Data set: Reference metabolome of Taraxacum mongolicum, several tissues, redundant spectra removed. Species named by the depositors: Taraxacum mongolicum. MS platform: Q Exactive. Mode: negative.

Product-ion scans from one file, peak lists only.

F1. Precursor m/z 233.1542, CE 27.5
59.0125 2 / 217.1227 1 / 233.1543 100

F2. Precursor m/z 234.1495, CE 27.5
59.0125 9 / 60.0157 1 / 69.8789 1 / 179.0716 1 / 207.1378 1 / 218.1181 2 / 234.1494 100

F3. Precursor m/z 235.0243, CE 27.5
59.0125 4 / 63.0227 4 / 65.0019 2 / 80.0254 1 / 95.0126 2 / 107.0129 1 / 108.0205 6 / 132.0208 3 / 147.0805 2 / 148.0157 5 / 176.0106 35 / 177.0138 2 / 235.0242 100

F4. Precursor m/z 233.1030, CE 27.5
59.0125 12 / 74.9894 7 / 134.9928 8 / 149.0086 77 / 150.0083 4 / 161.0630 5 / 217.0715 98 / 218.0728 11 / 233.1030 100

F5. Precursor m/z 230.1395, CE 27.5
59.0125 7 / 71.0489 21 / 114.0913 4 / 130.0864 33 / 168.1387 2 / 186.1493 15 / 230.1394 100

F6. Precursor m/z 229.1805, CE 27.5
183.1745 5 / 184.1777 1 / 211.1699 2 / 227.1651 1 / 229.1804 100

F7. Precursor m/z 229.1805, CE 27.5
59.0125 100 / 229.1805 27

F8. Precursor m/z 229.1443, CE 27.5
71.0124 1 / 129.0545 2 / 167.1433 29 / 168.1467 2 / 211.1334 19 / 212.1373 2 / 229.1440 100

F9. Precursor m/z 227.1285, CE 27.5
83.0490 8 / 163.1120 6 / 165.1277 5 / 209.1177 100 / 210.1212 8

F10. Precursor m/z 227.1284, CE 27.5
83.0489 8 / 84.0203 4 / 163.1120 6 / 165.1273 4 / 209.1176 100 / 210.1210 9

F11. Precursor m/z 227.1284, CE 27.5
59.0125 6 / 83.0490 7 / 84.0204 4 / 163.1118 5 / 165.1276 4 / 209.1176 100 / 210.1207 8 / 227.1282 6

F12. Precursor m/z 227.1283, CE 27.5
83.0490 7 / 163.1119 6 / 165.1277 5 / 209.1176 100 / 210.1213 9 / 227.1282 6

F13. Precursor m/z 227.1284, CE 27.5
83.0489 7 / 163.1120 6 / 165.1275 4 / 209.1176 100 / 210.1209 8 / 227.1285 4

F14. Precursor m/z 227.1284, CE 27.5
59.0125 17 / 83.0490 9 / 135.1169 6 / 163.1122 5 / 165.1273 5 / 209.1176 100 / 210.1212 8 / 227.1283 14

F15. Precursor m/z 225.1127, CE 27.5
59.0125 100 / 225.1127 30

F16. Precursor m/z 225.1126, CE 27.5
59.0125 9 / 163.1119 13 / 181.1225 100 / 182.1256 8 / 207.1022 5 / 225.1127 28

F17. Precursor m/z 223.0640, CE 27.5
87.0074 4 / 135.0475 100 / 223.0637 23

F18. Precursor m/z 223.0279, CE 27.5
59.0125 2 / 59.9660 1 / 74.9895 12 / 75.9609 1 / 93.0001 13 / 149.0087 12 / 150.0085 1 / 150.9880 1 / 193.0137 1 / 206.9966 5 / 207.9968 1 / 208.0373 1 / 223.0279 100

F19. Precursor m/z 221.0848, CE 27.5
59.0125 5 / 133.0682 100 / 221.0847 16

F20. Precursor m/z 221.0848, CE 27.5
59.0125 5 / 133.0682 100 / 221.0847 16

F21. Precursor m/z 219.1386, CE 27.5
59.0125 4 / 73.0282 100 / 133.0285 18 / 177.0185 5 / 219.1385 92

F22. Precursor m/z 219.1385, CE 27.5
73.0282 92 / 96.9588 4 / 219.1387 100

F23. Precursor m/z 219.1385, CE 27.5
59.0124 6 / 73.0282 100 / 219.1385 85

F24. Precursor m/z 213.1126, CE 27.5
151.1119 11 / 169.1225 100 / 170.1259 6 / 183.1382 20 / 195.1384 17 / 213.1129 17

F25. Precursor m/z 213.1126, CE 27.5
151.1118 13 / 169.1224 100 / 170.1259 7 / 183.1381 19 / 195.1382 17 / 213.1146 13

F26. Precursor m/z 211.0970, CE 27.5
151.0391 9 / 153.0548 14 / 181.0498 100 / 182.0531 6 / 196.0733 60 / 197.0767 4 / 211.0969 13

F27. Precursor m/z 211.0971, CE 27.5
95.0126 5 / 151.0393 9 / 153.0181 6 / 153.0545 13 / 181.0498 100 / 182.0533 5 / 196.0370 8 / 196.0733 70 / 211.0968 13

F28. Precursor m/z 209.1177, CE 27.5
59.0125 100 / 121.0285 9 / 209.1176 21

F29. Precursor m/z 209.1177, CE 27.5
59.0125 31 / 121.0284 69 / 122.0316 4 / 124.0394 3 / 164.9404 19 / 209.1177 100

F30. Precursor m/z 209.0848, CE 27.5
59.0125 14 / 96.9588 100 / 121.0284 36 / 164.9402 8 / 209.0845 62
